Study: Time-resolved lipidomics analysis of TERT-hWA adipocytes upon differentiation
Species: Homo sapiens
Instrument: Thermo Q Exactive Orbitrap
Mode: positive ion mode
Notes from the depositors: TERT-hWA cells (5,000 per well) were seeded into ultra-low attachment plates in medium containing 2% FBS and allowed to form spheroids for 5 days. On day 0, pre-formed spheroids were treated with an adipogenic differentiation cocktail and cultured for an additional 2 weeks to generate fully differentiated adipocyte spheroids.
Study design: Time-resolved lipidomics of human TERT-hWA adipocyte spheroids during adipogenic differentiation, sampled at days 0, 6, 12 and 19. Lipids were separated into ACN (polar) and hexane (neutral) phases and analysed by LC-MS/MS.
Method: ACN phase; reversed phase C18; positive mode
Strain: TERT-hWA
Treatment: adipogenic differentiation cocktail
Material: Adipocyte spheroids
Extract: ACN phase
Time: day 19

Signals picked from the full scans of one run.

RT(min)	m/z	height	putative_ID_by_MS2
3.40	544.3377	2.1e5	LPC 18:1, C26H52NO7P [M+Na]+
3.40	374.3033	1.9e5
3.45	350.3269	5.5e5	C19H44NO4+
3.45	378.3582	2.2e5
3.49	487.3531	2.2e6
3.49	275.2583	6.7e5
3.49	320.3162	6.6e5
3.49	292.2848	5.8e5
3.49	480.3092	5.3e5	LPE 18:1, C23H46NO7P [M+H]+
3.54	359.2219	3.2e6	C22H31O4+
3.54	404.2800	1.3e6
3.54	315.2321	9.1e5
3.54	306.3006	3.0e5
3.58	351.2509	4.5e5
3.63	394.3533	5.4e5	C21H48NO5+
3.63	682.3640	5.2e5
3.63	654.3328	4.6e5
3.63	535.3062	2.7e5
3.67	360.3111	6.2e5
3.67	315.2532	4.2e5	Dibutyl sebacate, C18H34O4 [M+H]+
3.67	332.2798	2.4e5
3.67	337.2352	2.0e5
3.85	342.3735	2.7e5
3.94	438.2986	3.0e5	C21H45NO6P+
3.99	404.3013	3.1e7
3.99	432.3325	2.8e7
3.99	409.2564	1.3e7
3.99	425.2306	3.9e6
3.99	544.4005	3.1e6
3.99	271.1906	2.6e6	C15H27O4+
3.99	481.3321	6.1e5	C31H45O4+
3.99	418.3169	4.2e5
3.99	510.3558	2.1e5
4.03	499.3426	3.2e6	C31H47O5+
4.03	521.3247	5.5e5
4.03	628.5004	2.6e5
4.07	470.3252	2.5e5
4.07	711.5061	1.9e5
4.12	367.2273	1.2e6	C24H31O3+
4.12	374.2694	4.2e5
4.12	584.4741	3.2e5
4.12	402.3010	2.9e5
4.16	689.4933	2.4e5
4.21	540.4480	4.0e5
4.21	667.4799	3.0e5
4.25	412.2852	6.7e5
4.25	645.4669	4.0e5
4.25	389.2093	1.9e5
4.29	623.4537	5.1e5
4.34	601.4407	5.9e5
4.34	496.4216	4.7e5
4.34	546.3429	2.2e5
4.38	554.1770	6.4e5
4.38	582.2083	2.6e5
4.43	579.4275	6.9e5
4.43	452.3953	5.6e5
4.47	557.4144	7.6e5
4.47	587.3741	2.9e5
4.47	622.4114	2.6e5
4.47	256.2638	2.6e5
4.47	605.3847	2.1e5
4.52	535.4012	8.4e5
4.56	408.3690	5.6e5
4.60	513.3882	7.3e5
4.65	524.3720	3.3e6	LPC 18:0, C26H54NO7P [M+H]+
4.65	491.3749	7.3e5
4.74	469.3617	5.3e5
4.74	482.3251	1.9e5
4.78	447.3483	3.8e5
4.78	393.2902	2.8e5
4.78	431.3849	2.7e5
4.78	876.6627	2.3e5
4.83	379.2823	2.2e5
4.87	832.6366	2.8e5
4.87	374.2221	2.6e5
4.96	421.2930	5.4e5
4.96	788.6105	2.9e5	C40H86NO13+
5.01	744.5841	2.8e5	C38H82NO12+
5.05	747.5349	2.3e5
5.10	725.5217	2.7e5
5.10	700.5579	2.6e5
5.14	431.3851	4.8e5
5.14	703.5088	3.8e5
5.14	408.3101	3.1e5
5.14	358.2509	2.2e5
5.23	681.4955	4.1e5
5.23	656.5319	2.2e5
5.27	659.4824	4.6e5
5.32	637.4689	5.1e5
5.32	448.3215	3.1e5
5.32	612.5051	2.0e5
5.36	628.1955	8.9e5
5.36	615.4560	5.3e5
5.36	656.2268	2.1e5
5.40	593.4428	5.4e5
5.40	568.4789	1.9e5	C30H66NO8+
5.45	284.2950	6.8e5
5.45	634.4472	3.8e5
5.45	571.3792	2.2e5
5.45	472.3792	1.9e5
5.50	571.4296	4.7e5
5.54	549.4168	4.5e5
5.63	413.2668	1.1e7
5.63	429.2409	2.6e6
5.63	803.5440	8.3e5
5.63	454.2935	4.5e5
5.63	527.4036	3.5e5
5.68	436.3427	2.5e7
5.68	391.2848	2.3e7
5.68	422.3270	4.9e5
5.68	505.3899	2.4e5
5.72	492.4055	7.6e5
5.72	478.3899	4.9e5
5.72	450.3583	2.8e5
5.72	560.4236	2.7e5
5.77	504.3609	3.5e6
5.77	300.8957	3.1e5
5.81	416.3739	9.8e6
5.81	371.3160	8.0e6	Di(2-ethylhexyl) adipate, C22H42O4 [M+H]+
5.81	393.2983	5.3e6
5.81	388.3427	3.6e6	C22H42O4 [M+NH4]+
5.81	409.2721	7.2e5
5.81	783.5754	3.0e5
5.81	402.3582	2.7e5
5.86	590.3978	5.1e5
5.86	449.3242	2.3e5
5.90	562.3665	3.0e5
5.95	545.3399	3.6e5
5.99	368.8831	2.2e5
5.99	591.4013	2.0e5
6.04	477.3330	7.0e5
6.08	478.1786	2.9e5
6.17	505.3642	1.1e6
6.17	481.2849	7.6e5
6.17	497.2590	2.2e5
6.22	476.3296	2.2e6
6.22	459.3029	7.3e5
6.22	538.1456	2.5e5
6.26	702.2146	7.3e5
6.31	368.4256	3.4e5
6.31	983.5661	2.6e5
6.39	419.3162	1.5e6
6.44	464.3743	1.5e6
6.44	441.2982	1.3e6
6.44	457.2722	3.2e5
6.57	322.1865	2.0e5
6.62	548.3875	1.4e6
6.62	503.3295	9.5e5
6.62	520.3560	5.7e5
6.62	525.3115	2.1e5
6.84	312.3265	2.7e5
6.93	478.3901	6.5e5
6.93	433.3322	5.8e5
6.93	455.3140	5.3e5
6.93	338.3422	4.7e5
7.06	575.3743	1.9e5
7.15	552.1979	9.8e5
7.15	488.8732	3.7e5
7.15	612.1645	2.4e5
7.19	776.2337	5.5e5
7.42	492.4056	4.5e6
7.42	485.3037	1.1e6
7.42	702.5081	4.3e5	PC 30:2, C38H72NO8P [M+H]+
7.46	447.3475	5.0e6
7.46	469.3297	4.5e6
7.64	556.8608	2.7e5
7.64	624.8483	2.1e5
7.77	470.4213	3.4e5
7.77	576.4058	3.0e5
7.86	425.3633	4.0e5
7.91	461.3634	5.5e5
7.95	483.3455	5.6e5
7.95	506.4215	4.8e5	C31H56NO4+
7.95	852.5613	3.6e5	PI 34:2, C43H79O13P [M+NH4]+
7.99	826.5454	9.5e5	PI 32:1, C41H77O13P [M+NH4]+
7.99	549.4889	3.1e5
7.99	831.5006	2.5e5	C41H77O13P [M+Na]+
7.99	809.5190	2.2e5	C41H77O13P [M+H]+
8.04	876.5611	2.9e5
8.22	734.4980	9.8e5	PS 32:1, C38H72NO10P [M+H]+
8.22	850.2527	3.4e5
8.22	516.4270	3.1e5	C29H54O6 [M+NH4]+
8.22	521.3824	2.5e5	C29H54O6 [M+Na]+
8.22	544.4583	2.0e5
8.35	462.3623	2.5e5
8.35	490.3933	1.9e5
8.35	467.3175	1.9e5
8.39	626.2166	1.3e6
8.48	675.5446	4.5e5	SM 32:1;O2, C37H75N2O6P [M+H]+
8.48	847.6046	3.6e5
8.53	678.5079	4.0e5	PC 28:0, C36H72NO8P [M+H]+
8.53	553.3906	3.3e5
8.53	531.4086	2.4e5
8.57	730.5390	1.4e7	C40H77NO8P+
8.57	752.5207	9.0e5	C40H76NO8P [M+Na]+
8.57	701.5603	4.2e5	SM 34:2;O2, C39H77N2O6P [M+H]+
8.61	704.5234	5.3e6	PC 30:1, C38H74NO8P [M+H]+
8.75	759.5882	4.2e6
8.75	688.4921	2.7e6
8.75	570.5479	1.2e6
8.75	764.5437	9.1e5
8.75	742.5618	5.6e5
8.75	726.5054	4.4e5	C38H74NNaO8P+
8.75	786.5256	4.2e5
8.75	755.5576	3.8e5
8.75	710.4739	3.1e5
8.75	758.5836	2.5e5
8.75	820.5083	2.2e5
8.79	662.4765	2.6e5
8.84	1194.8198	2.4e5
8.92	756.5553	5.1e5	PC 34:3, C42H78NO8P [M+H]+
9.06	780.5550	5.1e5	PC 36:5, C44H78NO8P [M+H]+
9.15	854.5767	1.2e6	PI 34:1, C43H81O13P [M+NH4]+
9.15	577.5200	3.7e5	C37H69O4+
9.15	859.5320	3.4e5	C43H81O13P [M+Na]+
9.15	837.5500	2.7e5
9.15	881.5140	2.3e5
9.19	689.5600	2.4e5
9.23	738.5080	3.0e5	C41H73NO8P+
9.23	924.2715	2.5e5
9.23	757.5585	2.2e5
9.28	718.5393	2.7e5
9.41	559.4345	2.1e5
9.46	762.5293	6.9e5	PS 34:1, C40H76NO10P [M+H]+
9.50	752.4900	9.4e5
9.50	547.4004	3.4e5
9.50	353.2480	3.3e5
9.50	569.3824	3.2e5
9.50	443.2800	2.5e5
9.50	544.4584	2.4e5	C31H58O6 [M+NH4]+
9.50	549.4138	2.0e5
9.54	700.2356	6.6e5
9.59	806.5705	4.6e5	PC 38:6, C46H80NO8P [M+H]+
9.59	255.0591	2.1e5
9.63	566.8896	4.0e5
9.68	536.1662	1.7e6
9.68	634.8770	2.6e5
9.72	764.5217	2.2e5
9.86	738.6467	1.8e7
9.86	758.5691	1.3e7	C42H81NO8P+
9.86	703.5754	6.9e6
9.86	760.6284	2.4e6
9.86	780.5512	1.5e6	C42H80NO8P [M+Na]+
9.86	725.5575	9.5e5
9.86	737.6404	8.3e5
9.86	828.6149	3.8e5
9.86	757.5826	3.8e5
9.86	739.5964	2.5e5
9.90	706.5388	3.0e6	PC 30:0, C38H76NO8P [M+H]+
9.90	782.5693	2.0e6
9.90	732.6222	1.0e6
9.90	743.5447	8.4e5
9.90	732.6088	6.5e5
9.90	848.5390	3.2e5
9.90	728.5213	3.1e5
9.90	804.5520	2.5e5
9.95	732.5544	1.4e8
9.95	754.5354	1.7e7
9.95	755.0372	1.4e6
9.95	808.5849	1.2e6
9.95	890.5100	5.8e5
9.95	812.4934	4.2e5
9.95	768.0438	2.8e5
9.95	958.4995	2.4e5
9.95	1120.3109	1.9e5
9.99	822.5231	3.5e6
9.99	732.6417	3.2e5
9.99	839.5118	2.1e5
9.99	788.5255	1.9e5
10.04	716.5235	3.6e6	PE 34:2, C39H74NO8P [M+H]+
10.04	770.5090	9.9e5
10.04	738.5038	4.6e5
10.08	690.5076	1.9e7
10.08	740.5222	2.6e6	C41H75NO8P+
10.08	712.4896	2.5e6
10.08	734.4720	7.6e5
10.08	766.5387	5.2e5	C43H77NO8P+
10.08	767.5425	4.8e5
10.08	802.4587	3.5e5
10.08	762.5009	3.0e5
10.08	870.4450	1.9e5
10.22	998.2897	1.9e5
10.35	554.5625	2.4e5
10.35	531.4867	2.2e5
10.40	509.5047	5.3e5	C32H65N2O2+
10.44	765.0649	3.7e5
10.49	753.6708	5.4e5
10.49	705.5918	4.1e5	SM 34:0;O2, C39H81N2O6P [M+H]+
10.49	753.7054	3.2e5
10.53	753.6140	1.2e8
10.53	775.5948	1.4e7
10.53	752.6081	8.0e6
10.53	843.5829	2.9e6
10.53	776.0968	1.2e6
10.53	774.5882	8.3e5
10.53	784.5826	8.1e5
10.53	791.5678	7.8e5
10.53	764.6032	7.4e5
10.53	742.5754	5.6e5	PC O-34:3, C42H80NO7P [M+H]+
10.53	911.5703	5.2e5
10.53	833.5526	3.6e5
10.53	751.6008	2.8e5
10.53	979.5585	2.4e5
10.53	860.5706	1.9e5
10.53	775.0940	1.9e5
10.53	736.6069	1.9e5
10.58	753.5577	6.5e5
10.62	716.5594	1.4e6	C40H78NO7P [M+H]+
10.62	746.5703	8.5e5	C41H80NO8P [M+H]+
10.62	766.5373	1.9e5
10.67	711.5672	1.8e6
10.67	722.5099	4.2e5	C39H74NNaO7P+
10.71	700.5283	2.8e6	C39H75NO7P+
10.71	587.4652	9.0e5
10.71	582.5099	5.8e5	DG 32:2, C35H64O5 [M+NH4]+
10.71	452.3227	4.3e5	C22H46NO8+
10.71	561.4494	2.9e5
10.71	744.4941	1.8e5
10.76	790.5594	2.7e5
10.80	674.5127	9.2e6
10.80	764.5740	6.9e6
10.80	750.5596	2.7e6
10.80	736.5432	1.8e6
10.80	723.5095	1.2e6
10.80	726.4629	1.1e6
10.80	724.5236	5.8e5
10.80	718.4762	4.9e5
10.80	778.5898	4.3e5
10.80	744.5908	3.8e5
10.80	784.5298	3.0e5
10.80	708.5765	2.4e5
10.80	786.4636	2.2e5
10.80	680.5422	2.1e5
10.80	663.5136	2.0e5
10.80	708.5635	1.9e5
10.85	708.5120	3.6e7
10.85	663.4546	3.4e7	Tris(2,4-di-tert-butylphenyl)phosphate, C42H63O4P [M+H]+
10.85	680.4809	3.1e7
10.85	685.4360	1.6e7
10.85	701.4102	3.2e6
10.85	694.4963	1.3e6
10.85	722.5281	3.3e5
10.85	796.5641	2.9e5
10.85	1075.7136	2.0e5
10.94	610.1850	1.0e7
10.99	718.5752	1.2e6	PC O-32:1, C40H80NO7P [M+H]+
10.99	834.6013	5.0e5	PC 40:6, C48H84NO8P [M+H]+
11.03	768.5537	2.6e5
11.12	742.5396	3.2e5	C41H77NO8P+
11.21	550.2186	2.0e5
11.26	786.6012	3.8e6	C44H85NO8P+
11.26	731.4689	2.9e5
11.30	537.3957	3.1e5
11.30	560.5023	3.0e5
11.35	744.5557	9.3e5
11.35	808.5833	3.7e5
11.35	760.6582	3.3e5
11.35	538.5204	2.6e5	Cer 34:1;O2, C34H67NO3 [M+H]+
11.39	760.5862	4.9e7	C42H82NO8P [M+H]+
11.39	782.5673	5.5e6	C42H82NNaO8P+
11.39	850.5552	1.1e6
11.39	810.6014	7.1e5	C46H84NO8P [M+H]+
11.39	783.0694	2.9e5
11.39	798.5412	2.8e5
11.39	918.5434	2.1e5
11.43	836.6169	6.0e5
11.48	718.5397	7.2e6
11.48	734.5706	3.1e6
11.48	740.5218	1.1e6
11.48	731.6076	4.2e5	SM 36:1;O2, C41H83N2O6P [M+H]+
11.48	762.5025	3.9e5
11.48	756.5529	3.3e5
11.52	768.5542	1.7e6
11.52	688.5280	2.5e5
11.52	790.5348	2.4e5
11.84	726.5447	2.2e5
11.93	537.5367	1.3e7
11.93	559.5184	6.8e6
11.93	582.5944	5.1e6
11.93	638.6572	7.2e5
11.93	575.4924	5.8e5
11.93	624.6415	2.7e5
11.93	568.5790	1.9e5
12.02	684.2045	1.7e7
12.02	712.2355	1.9e5
12.06	728.5603	8.7e5	C41H79NO7P+
12.06	770.6069	2.3e5
12.11	812.6180	4.6e5	PC 38:3, C46H86NO8P [M+H]+
12.11	615.4974	4.1e5
12.11	610.5420	2.3e5
12.19	589.4817	1.2e6
12.19	584.5265	5.8e5	DG 32:1, C35H66O5 [M+NH4]+
12.19	605.4558	3.0e5
12.19	774.6020	2.6e5
12.24	702.5448	3.0e6	C39H76NO7P [M+H]+
12.24	744.5918	6.6e5
12.24	724.5269	5.5e5	C39H76NO7P [M+Na]+
12.28	679.4326	1.9e5
12.33	744.1718	4.1e5
12.60	624.2378	3.6e6
